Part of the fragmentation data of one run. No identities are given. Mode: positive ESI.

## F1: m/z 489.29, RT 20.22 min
301.2378 42
361.2312 50
399.1202 43
401.3168 42
407.1794 52
410.8572 71
423.2422 53
425.2810 84
427.4088 53
435.3247 89
442.7294 62
443.4359 120
444.1395 111
445.0316 69
448.2650 48
453.2262 261
454.0727 44
457.2749 63
459.6818 140
470.1357 129
471.1925 999
472.1747 141

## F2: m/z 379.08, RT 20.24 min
226.8678 80
273.0547 37
277.1592 33
292.9918 77
301.1446 37
303.1706 45
314.7971 40
315.3462 44
317.2045 36
319.0297 76
325.3432 52
332.7104 37
333.2321 114
334.2516 54
335.0459 50
343.2365 111
346.4061 44
347.3502 37
349.1380 32
360.1500 260
361.1228 999
362.1180 37

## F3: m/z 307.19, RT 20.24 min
166.1886 58
168.9576 30
180.1077 33
182.2119 64
198.8092 31
205.1405 31
229.2119 54
247.1489 55
249.2441 49
261.0664 248
261.9268 34
263.2394 48
264.2203 53
265.1134 34
271.1348 113
276.9832 63
278.9696 64
288.2111 33
289.0887 999
289.9660 61

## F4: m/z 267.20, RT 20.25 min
140.0685 85
165.0352 32
169.0711 33
179.1759 32
193.1596 41
205.1366 40
207.1833 70
210.9570 33
221.1192 224
223.2713 76
225.1658 49
231.2351 86
235.1883 37
237.1887 366
239.1115 90
249.0679 999
249.9700 67

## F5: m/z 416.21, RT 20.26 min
246.1151 156
295.2416 82
321.2982 87
326.1840 89
334.1901 76
339.2115 163
353.1220 168
357.1550 440
358.0493 268
368.6727 124
370.1413 169
371.1324 545
372.1290 120
380.1447 197
381.2231 86
384.1556 100
386.1120 103
397.2984 260
398.1395 999
399.1101 362
402.0138 108
407.3776 92

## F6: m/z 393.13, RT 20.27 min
223.1541 38
237.1849 44
267.0582 39
268.0407 80
277.1987 46
280.1337 36
303.3203 96
319.2844 44
331.2780 38
333.3380 51
335.1690 55
339.3258 41
347.0428 209
348.4192 41
349.1624 77
355.3242 35
357.1484 85
361.1161 109
362.9070 115
365.2159 97
374.3112 177
375.0836 999

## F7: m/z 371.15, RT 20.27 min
245.0110 63
246.1062 932
247.0232 33
307.1611 33
321.1088 201
325.1402 61
326.1948 49
335.2497 55
339.0657 999
352.1729 116
353.1624 420
357.1328 56

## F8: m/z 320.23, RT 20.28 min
180.1757 81
192.1530 33
219.1953 30
220.1282 45
236.1421 116
246.2558 68
256.2366 68
260.0242 33
274.2080 305
275.0998 53
276.1003 51
278.2151 44
284.2480 246
285.1188 51
292.0898 50
302.0931 999
303.1856 78

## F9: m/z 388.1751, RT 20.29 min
246.1551 39
339.0953 282
342.1345 67
343.0678 32
343.9915 30
352.3294 63
358.1459 31
370.2790 357
371.0582 999

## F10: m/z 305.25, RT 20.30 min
135.1070 41
203.1116 46
205.0968 36
215.1684 31
221.0982 124
231.1883 96
245.1450 115
259.1559 115
263.0548 76
269.2206 162
273.1901 35
276.9890 45
287.1816 999
288.0662 57

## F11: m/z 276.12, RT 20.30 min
137.0287 46
168.1057 59
185.9368 69
202.0881 69
205.1583 45
214.1237 71
216.0829 49
217.2125 55
220.2161 76
230.1573 98
232.1779 54
233.0573 34
234.1482 74
235.1135 49
240.0688 85
243.2583 35
246.0941 39
248.1487 155
256.9678 144
258.0367 999
259.0232 62
261.0897 65

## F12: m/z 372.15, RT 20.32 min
191.1218 52
227.2463 48
245.0441 102
246.0785 867
247.1376 679
257.0749 54
307.2072 65
322.3019 126
325.0823 87
326.1817 111
327.0829 135
328.0934 89
329.0024 75
334.9723 47
339.0913 515
339.9882 999
341.1021 58
344.2558 42
353.1752 458
354.1007 601
355.0992 92
357.9733 63

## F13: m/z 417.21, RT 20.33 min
272.0733 60
289.2079 40
295.0153 50
311.3849 61
316.3687 45
322.1725 44
337.1908 49
339.2879 51
353.1809 122
357.2165 55
358.1966 138
359.2162 78
363.1909 42
371.2659 155
372.1960 64
372.9268 109
381.2244 215
387.1363 72
398.0399 77
399.1478 999
402.1826 69
408.1642 60

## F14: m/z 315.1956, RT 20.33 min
173.0908 33
183.2228 41
184.9565 67
187.1183 75
205.1150 39
217.2735 32
231.1936 35
233.2061 35
241.1006 149
251.2352 48
255.2194 38
259.2042 85
269.0950 206
270.2602 43
271.0678 66
273.0996 98
279.1823 133
285.1821 34
287.1282 110
297.0706 999
298.0908 45
315.1968 149

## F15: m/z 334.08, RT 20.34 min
162.8475 58
219.1560 51
239.1780 47
251.2463 68
254.2100 53
255.2183 50
255.9437 70
271.0648 67
273.0689 64
274.2061 101
275.0936 134
287.1845 196
288.0384 409
289.2287 167
290.0867 65
291.0813 56
297.3154 114
302.9822 86
306.2390 203
315.2031 549
316.1794 999
317.0309 106

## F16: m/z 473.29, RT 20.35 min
327.1121 55
345.1299 117
346.3383 44
349.1836 53
357.2628 42
385.1594 45
392.0645 89
398.1182 55
409.1497 55
415.1044 38
427.3148 164
429.2583 73
430.0889 44
431.0891 49
437.2106 248
440.8841 67
443.0560 67
445.2018 51
454.2271 110
455.2157 999
456.2074 224
464.0419 50

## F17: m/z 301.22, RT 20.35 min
113.0221 123
153.0820 53
167.0206 49
173.0414 58
201.1596 53
213.1316 50
215.2124 45
223.1714 60
227.1659 136
239.1315 58
241.0341 141
242.0059 49
243.0730 124
255.1404 183
257.0704 118
258.2526 47
259.1317 135
265.0126 161
271.0656 104
273.1718 96
283.0445 999
284.0819 118

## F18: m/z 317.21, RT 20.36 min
239.1989 49
243.1889 33
257.1968 112
271.2508 225
273.2587 40
275.1816 150
281.1486 123
289.1857 42
299.1002 999
300.1227 61

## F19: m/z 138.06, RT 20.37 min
55.0000 39
56.9494 97
69.0522 402
80.9980 139
83.0912 149
95.0920 138
96.8660 974
120.0661 999
121.1235 569

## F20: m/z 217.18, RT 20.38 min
107.0199 88
111.1049 84
125.9865 74
128.9424 72
133.0178 61
154.8346 62
156.9845 59
157.8411 45
158.9870 70
161.0963 114
162.9999 43
170.9342 292
172.2090 92
173.0863 124
175.0525 478
175.8817 179
181.0408 75
187.1862 116
189.0560 341
190.0889 60
199.0723 999
200.1200 277

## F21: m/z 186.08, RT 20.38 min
59.9058 45
87.9403 32
116.0936 64
125.9011 345
127.0128 94
129.9918 53
138.0343 89
140.1698 34
141.9300 51
144.0073 226
157.9475 50
167.9684 999
169.1346 36

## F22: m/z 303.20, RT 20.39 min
187.0785 31
191.2203 37
197.1657 33
204.0879 40
221.0429 33
226.9888 37
229.2629 50
233.2102 35
243.1280 123
245.0899 52
247.0410 46
249.1216 68
257.1379 239
259.2953 47
261.1650 79
267.2169 132
273.1649 78
275.2749 81
285.1363 999
285.8218 48

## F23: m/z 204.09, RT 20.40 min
125.9625 674
138.0184 152
144.0725 62
158.0092 60
162.1369 50
167.9530 378
176.0649 77
185.9677 999
188.8967 35

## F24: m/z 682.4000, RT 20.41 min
308.9332 284
333.2319 249
349.3335 353
434.0738 413
449.0740 315
495.4243 193
549.2827 218
586.3256 270
602.5287 404
603.2697 434
619.4349 322
622.4404 437
636.0463 386
636.7863 205
638.2125 320
639.6185 196
646.1235 363
647.1509 352
652.3416 999
663.5189 534
664.4600 652
665.6115 786

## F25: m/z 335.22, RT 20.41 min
178.9860 30
205.2474 32
247.0843 68
249.0612 39
255.1917 53
259.2867 41
261.1114 44
271.1917 40
273.1793 47
275.2120 54
277.1093 46
287.0636 33
289.1739 192
291.1026 31
293.1094 42
299.1935 144
307.2250 57
317.0865 999
318.2129 74

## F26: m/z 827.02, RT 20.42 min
379.2440 465
446.3702 201
451.3472 322
473.2220 462
485.3729 251
509.0119 256
540.0625 293
541.2474 477
571.4815 516
610.7401 343
649.2861 217
659.1537 205
661.7650 291
680.9758 290
700.8785 869
713.1119 919
729.3302 216
776.5539 369
781.2828 360
795.4177 203
797.5756 238
808.4869 999

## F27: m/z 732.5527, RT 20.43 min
251.1646 58
525.5917 93
541.2042 82
588.3314 60
595.1198 71
604.9750 176
613.4172 114
614.2517 52
643.3174 101
644.2231 138
670.9711 136
672.0029 115
678.4664 302
689.4497 110
694.2491 171
696.1462 192
697.2527 75
698.6417 89
699.9226 64
702.1971 386
714.0430 999
715.0825 251

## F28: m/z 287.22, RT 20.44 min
165.0784 35
173.1373 31
213.1027 41
223.0894 35
227.0672 60
228.0483 43
229.2387 55
231.0854 68
241.1645 62
242.1965 37
243.2045 81
245.1028 75
251.0524 119
255.0800 32
259.0270 108
260.1174 34
269.1357 999
270.1688 52

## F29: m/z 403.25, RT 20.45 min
275.1846 89
278.0906 43
286.6852 37
313.2217 35
315.0962 42
333.6638 38
343.1595 82
345.3818 47
346.9814 33
357.0723 95
358.1465 59
359.1333 106
367.1795 199
373.1951 69
375.2844 49
384.3950 42
385.1062 999

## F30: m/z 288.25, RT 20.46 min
87.9342 176
105.9976 999
214.1350 37
215.0071 45
217.1431 39
224.0993 56
227.1736 513
228.1780 82
229.1673 42
232.2735 48
242.1543 116
243.0744 69
244.2547 96
245.2549 40
246.2599 64
251.9847 48
252.9557 38
260.1604 85
261.1231 35
270.1505 845
271.1583 138
272.2039 34

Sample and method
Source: Ircinia campana
Mass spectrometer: 7T LTQ FT Ultra, Thermo Fisher Scientific
This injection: material: seawater dissolved organic matter extract; method: reverse phase LC, positive ESI, FT-ICR; setting: near-shore hard bottom reef; treatment: inhalant reef water
Title: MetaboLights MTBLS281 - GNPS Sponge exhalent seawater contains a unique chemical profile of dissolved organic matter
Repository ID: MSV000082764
